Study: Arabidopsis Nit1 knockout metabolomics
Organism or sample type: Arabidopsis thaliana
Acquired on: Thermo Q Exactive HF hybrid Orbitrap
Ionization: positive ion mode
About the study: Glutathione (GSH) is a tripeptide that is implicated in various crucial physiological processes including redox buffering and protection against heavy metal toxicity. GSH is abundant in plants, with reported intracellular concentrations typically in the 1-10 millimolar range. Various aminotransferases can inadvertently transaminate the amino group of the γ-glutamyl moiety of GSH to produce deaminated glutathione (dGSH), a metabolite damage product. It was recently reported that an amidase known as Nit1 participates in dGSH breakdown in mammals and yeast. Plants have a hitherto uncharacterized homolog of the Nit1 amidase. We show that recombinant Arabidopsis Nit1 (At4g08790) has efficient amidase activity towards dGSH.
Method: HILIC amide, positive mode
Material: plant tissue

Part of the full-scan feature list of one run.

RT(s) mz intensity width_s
359 496.1060 5.9e6 2
359 479.0794 5.1e6 2
359 165.0582 4.6e6 4
359 381.1119 3.6e6 3
359 366.1011 2.6e6 2
359 478.2131 2.4e6 2
359 365.0931 1.8e6 2
359 380.1039 1.8e6 3
359 99.7784 1.6e6 3
359 219.0589 1.3e6 3
359 396.1381 1.2e6 2
359 99.7805 9.6e5 3
359 147.0680 8.8e5 2
359 448.2026 2.7e6 2
359 118.0652 2.3e6 3
359 185.0712 8.7e5 13
360 528.1805 1.3e6 2
360 483.1221 3.8e6 3
360 418.1920 1.7e6 2
360 174.0374 1.5e6 3
360 117.0574 1.4e6 4
361 449.0688 3.6e6 3
361 351.1015 1.9e6 3
361 189.0483 1.8e6 3
361 92.2759 1.0e6 3
361 190.0561 9.1e5 3
361 208.0572 8.7e5 3
361 485.1660 6.3e6 5
361 377.1460 3.3e6 3
361 470.1452 2.8e6 3
361 498.1698 2.1e6 2
361 355.1870 1.8e6 3
361 350.0935 1.3e6 3
361 155.0605 1.1e6 4
361 498.0929 2.7e6 2
362 328.0887 2.9e6 2
362 90.0915 2.4e6 3
362 418.1364 1.2e6 2
362 432.1507 9.8e5 3
362 118.0322 9.3e5 2
362 388.1243 1.6e6 3
362 386.1451 1.3e6 17
362 352.1607 1.3e6 3
362 188.1283 9.9e5 27
362 543.2069 9.1e5 2
363 635.2718 2.2e6 2
363 387.1397 1.6e6 2
363 234.0989 1.1e6 3
363 222.0799 9.7e5 9
363 139.0839 9.5e5 4
363 502.1925 6.5e6 3
363 141.0869 2.1e6 4
363 367.1693 2.1e6 4
363 530.2249 1.1e6 4
363 471.2708 1.1e6 3
363 206.1212 1.0e6 2
364 243.1455 1.9e6 3
364 529.2036 9.8e5 3
364 88.0758 7.9e6 11
364 168.0769 1.1e6 3
365 190.0501 6.3e6 2
365 507.1479 3.7e6 3
365 523.1219 1.4e6 4
365 379.0431 3.4e6 5
365 325.1034 3.2e6 2
365 363.0691 3.1e6 4
365 595.1665 3.1e6 2
365 160.1334 2.6e6 2
365 516.1807 2.1e6 2
365 335.1243 2.0e6 3
365 148.0606 1.3e6 8
365 400.1471 1.2e6 3
365 132.1021 1.0e6 4
365 703.1492 1.0e6 4
365 360.1658 2.3e6 4
365 355.1870 2.1e6 3
365 348.2750 2.0e6 4
365 102.1279 1.8e6 9
365 465.1876 1.1e6 2
366 418.1363 3.9e6 3
366 568.2608 1.7e6 2
366 334.1501 1.6e6 3
367 356.1345 2.2e6 3
367 342.1348 2.0e6 3
367 262.1190 1.9e6 2
367 563.1701 1.9e6 2
367 581.1807 1.5e6 2
367 340.1430 1.3e6 3
367 385.1071 1.2e6 2
367 324.1479 1.0e6 2
367 245.1323 1.0e6 2
367 401.1168 9.9e5 3
367 324.1230 9.6e5 2
367 277.1187 9.4e5 2
367 146.0603 8.5e5 2
367 118.0976 2.4e6 2
367 170.0927 2.2e6 3
367 333.1561 1.9e6 2
367 174.1371 1.0e6 3
367 501.1875 8.5e5 2
368 487.1930 1.7e6 2
368 118.0864 1.5e6 24
368 153.0409 1.4e6 3
368 490.2289 1.3e6 3
368 323.1176 9.7e5 3
368 100.0758 7.3e6 2
369 158.0272 4.8e6 17
369 566.2451 1.9e6 2
369 61.0530 9.2e5 3
369 561.2198 5.3e6 3
369 416.1673 1.6e6 3
369 368.1743 8.9e5 2
370 502.1714 6.5e6 4
370 472.1609 6.1e6 5
370 524.1536 1.8e6 4
370 118.0863 1.6e6 3
370 462.1399 1.5e6 2
370 540.1275 1.3e6 4
370 417.1332 1.2e6 2
370 137.0460 9.9e5 4
370 120.1020 2.2e6 2
371 218.0458 2.5e6 3
371 378.1397 1.1e6 2
371 157.0973 9.8e5 3
371 226.0825 8.8e5 2
371 234.0199 4.8e6 3
371 413.1026 3.4e6 2
371 608.1589 2.3e6 2
371 429.0765 1.8e6 2
371 422.1622 1.3e6 3
371 92.0370 1.2e6 3
372 239.1126 1.2e6 3
372 200.0637 1.1e6 1
373 393.2593 2.1e6 4
373 388.9978 2.1e6 6
374 114.0915 5.1e6 7
374 98.2789 2.0e6 5
374 87.0683 5.0e6 7
374 152.0377 4.8e6 5
374 98.0288 2.8e6 5
374 67.2054 2.5e6 5
374 98.0308 2.5e6 5
374 146.5418 8.7e5 6
374 195.3100 5.0e6 5
374 196.8221 4.9e6 5
374 395.1117 3.0e6 6
374 65.1292 2.9e6 5
375 215.0866 3.4e6 7
375 178.1263 3.0e6 3
375 283.1323 2.3e6 4
375 98.2770 2.1e6 5
375 642.4041 1.0e6 5
376 381.8458 2.0e6 4
376 400.7379 1.8e6 4
376 781.2332 1.6e6 4
376 65.1302 1.3e6 6
376 198.3910 8.6e5 7
376 196.0806 7.8e6 7
376 391.1677 3.6e6 7
376 199.0714 2.1e6 4
377 192.7537 4.7e6 8
377 199.4606 3.7e6 4
377 392.1531 1.5e6 2
378 200.0638 1.4e6 5
378 393.2571 1.9e6 4
378 310.1651 1.6e6 3
379 118.0652 2.2e6 9
379 86.0603 1.1e6 2
379 85.0285 9.0e5 3
379 256.1392 6.0e6 3
379 239.1126 4.0e6 4
379 196.0416 1.2e6 3
380 326.1272 1.8e6 3
380 150.0551 6.7e6 3
380 168.0658 2.4e6 3
380 507.1649 1.9e6 2
380 92.0370 1.2e6 2
381 487.1927 6.6e6 2
381 151.0789 3.5e6 4
381 313.1320 3.0e6 4
381 215.1505 2.7e6 3
381 508.1886 1.3e6 3
381 340.1607 8.6e5 2
381 205.1008 3.6e6 2
382 400.1575 1.7e6 3
382 408.1159 1.0e6 2
382 180.1019 9.1e5 2
382 152.0569 3.1e6 3
382 347.1137 2.6e6 3
382 207.1381 2.4e6 3
382 473.2025 2.1e6 3
382 490.2292 1.0e6 3
382 231.1340 1.3e6 3
383 288.1081 6.7e6 2
383 483.1647 3.1e6 2
383 429.0766 2.7e6 13
383 210.0877 1.2e6 4
383 158.0272 4.2e6 6
383 492.2443 1.3e6 5
384 374.2026 2.7e6 3
384 199.1886 1.1e6 32
384 158.0814 1.2e6 15
384 609.1628 1.2e6 11
384 309.1573 1.1e6 3
385 158.0272 4.8e6 5
385 76.0758 3.6e6 2
385 150.1127 2.5e6 3
385 141.0005 1.7e6 15
385 102.1279 1.4e6 15
385 185.1398 9.3e5 3
385 118.0652 1.9e6 2
385 207.0690 1.9e6 3
385 385.1068 1.3e6 2
385 162.0763 1.1e6 2
386 502.1713 3.4e6 3
386 340.1607 4.8e6 3
386 156.1133 1.1e6 13
386 492.2081 1.0e6 3
387 234.0200 6.0e6 12
387 611.1612 3.3e6 4
387 255.1125 3.0e6 8
387 116.0708 2.3e6 3
387 278.1238 1.6e6 3
387 482.2238 1.5e6 7
387 300.1657 8.9e5 3
387 76.0758 5.4e6 3
387 218.0459 3.6e6 14
388 231.1707 1.9e6 4
388 144.9823 9.7e5 12
388 413.1027 6.8e6 11
388 443.1600 3.1e6 3
388 163.1330 2.1e6 32
388 333.1560 2.1e6 3
388 341.1745 1.0e6 4
388 638.2166 8.7e5 2
388 465.0967 5.2e6 3
388 608.1595 5.0e6 12
388 660.1535 2.0e6 2
388 230.1865 9.7e5 3
389 74.0965 1.4e6 7
390 255.1584 1.5e6 2
390 63.5389 1.1e6 3
390 177.1058 3.0e6 5
390 480.1689 1.1e6 2
390 195.1132 1.0e6 3
391 288.1081 4.9e6 3
391 483.1649 3.2e6 3
391 490.2289 2.9e6 3
391 196.0600 2.5e6 4
391 194.1544 1.1e6 30
391 518.2602 1.1e6 2
391 495.1841 1.0e6 2
391 146.1653 3.1e6 5
391 160.1334 2.8e6 5
391 174.1127 1.6e6 4
391 243.1178 1.4e6 10
392 358.2075 2.6e6 2
392 197.1730 1.9e6 33
392 335.1317 1.3e6 2
392 190.1076 1.2e6 6
392 160.0969 1.2e6 3
392 181.0530 1.4e6 3
392 285.1230 1.2e6 2
393 398.1926 7.8e6 2
393 330.1762 3.4e6 3
393 242.1254 2.6e6 12
393 74.0965 1.8e6 6
393 151.0967 1.3e6 3
393 249.0872 9.6e5 3
393 548.1917 9.4e5 2
393 313.1503 8.7e5 3
393 438.1975 1.9e6 2
393 464.1685 1.2e6 4
393 285.1482 1.1e6 2
393 397.1726 9.8e5 2
393 129.0659 9.7e5 2
393 90.0915 4.8e6 2
393 441.1792 1.2e6 2
394 700.2820 2.1e6 3
394 118.0653 2.0e6 10
394 138.1279 6.8e6 3
394 136.1123 5.9e6 3
394 185.1235 5.9e6 3
394 103.5383 4.2e6 3
394 103.5405 2.7e6 3
394 63.0258 2.6e6 3
394 134.0965 2.4e6 2
394 539.1770 2.4e6 3
394 170.1000 2.2e6 3
394 110.0966 1.8e6 3
394 63.0269 1.8e6 3
394 352.1032 9.8e5 3
394 196.0502 9.4e5 4
394 133.0318 8.5e5 3
395 234.0984 5.8e6 3
395 88.0758 5.8e6 7
395 382.1725 9.8e5 2
396 212.0236 8.5e5 4
397 443.2982 2.9e6 3
397 164.1106 2.4e6 4
397 158.0272 4.5e6 19
397 358.1501 6.8e6 4
397 339.1192 6.4e6 3
397 179.1068 4.2e6 4
397 163.1119 1.7e6 4
397 105.0701 1.1e6 4
398 524.1769 7.4e6 3
398 355.1181 4.3e6 3
398 235.1114 2.6e6 2
398 441.1033 2.1e6 2
398 325.1075 2.0e6 3
398 490.1925 1.6e6 3
398 386.1812 9.9e5 4
398 239.1128 9.8e5 3
398 222.0434 8.6e5 3
398 198.0873 1.7e6 3
398 256.1393 1.5e6 3
398 196.0779 1.1e6 4
398 611.1613 8.7e5 4
398 122.0714 8.6e5 3
399 161.0632 2.0e6 2
399 118.0653 1.7e6 19
399 197.0631 1.6e6 2
399 231.1340 1.2e6 3
399 358.1139 1.1e6 4
399 146.0602 6.9e6 2
399 240.0717 6.7e6 2
399 145.1086 5.7e6 3
399 352.1606 3.4e6 2
399 194.0850 2.9e6 3
399 199.0634 2.8e6 3
399 210.0611 2.8e6 2
399 191.0851 2.3e6 3
399 303.1455 2.1e6 3
399 185.0446 2.1e6 2
399 225.0760 1.4e6 4
399 170.1177 1.3e6 4
399 188.1284 1.2e6 4
399 84.9114 1.1e6 9
399 144.0657 1.1e6 4
399 196.0503 1.1e6 4
399 205.0345 9.2e5 1
400 373.1465 2.4e6 3
400 386.1450 1.5e6 3
400 554.1876 1.1e6 4
400 332.1343 6.8e6 2
400 385.0535 6.1e6 4
400 240.1015 5.4e6 4
400 265.1121 4.3e6 4
400 431.0017 4.3e6 2
400 279.9681 2.5e6 2
400 391.1208 2.0e6 5
400 91.0290 2.0e6 2
400 91.0308 1.3e6 2
400 419.1913 1.3e6 2
400 190.1075 1.3e6 6
400 81.0339 1.2e6 2
400 276.0904 1.1e6 2
400 155.1432 1.0e6 2
400 471.1769 1.0e6 2
400 281.9655 8.7e5 2
401 230.1525 5.1e6 2
401 118.0864 3.5e6 8
401 260.1905 2.6e6 2
401 183.1494 2.5e6 2
401 454.2287 2.3e6 2
401 130.0500 2.2e6 3
401 232.0639 2.0e6 2
401 254.1172 1.9e6 4
401 100.1122 1.8e6 2
401 358.0993 1.8e6 2
401 191.1432 1.6e6 3
401 564.1366 1.6e6 2
401 328.1970 1.6e6 2
401 335.0610 1.4e6 2
401 217.1186 1.2e6 2
401 459.1839 1.2e6 2
401 218.0458 1.2e6 3
401 588.2655 1.2e6 2
401 482.2600 1.2e6 2
401 156.1133 1.1e6 5
401 158.1177 1.1e6 4
401 162.0762 1.1e6 3
401 412.2181 1.1e6 3
401 111.0918 1.1e6 10
401 560.2341 9.8e5 3
401 391.1350 9.5e5 2
401 352.1031 9.1e5 3
402 125.0711 7.4e6 2
402 339.1191 6.5e6 2
402 384.1770 4.3e6 2
402 377.0749 3.4e6 2
402 267.1109 2.4e6 2
402 338.1382 2.2e6 2
402 160.0758 1.6e6 2
402 355.1867 1.3e6 2
402 293.1134 9.1e5 2
403 95.0605 3.1e6 3
403 144.0788 1.5e6 3
403 210.0798 1.4e6 2
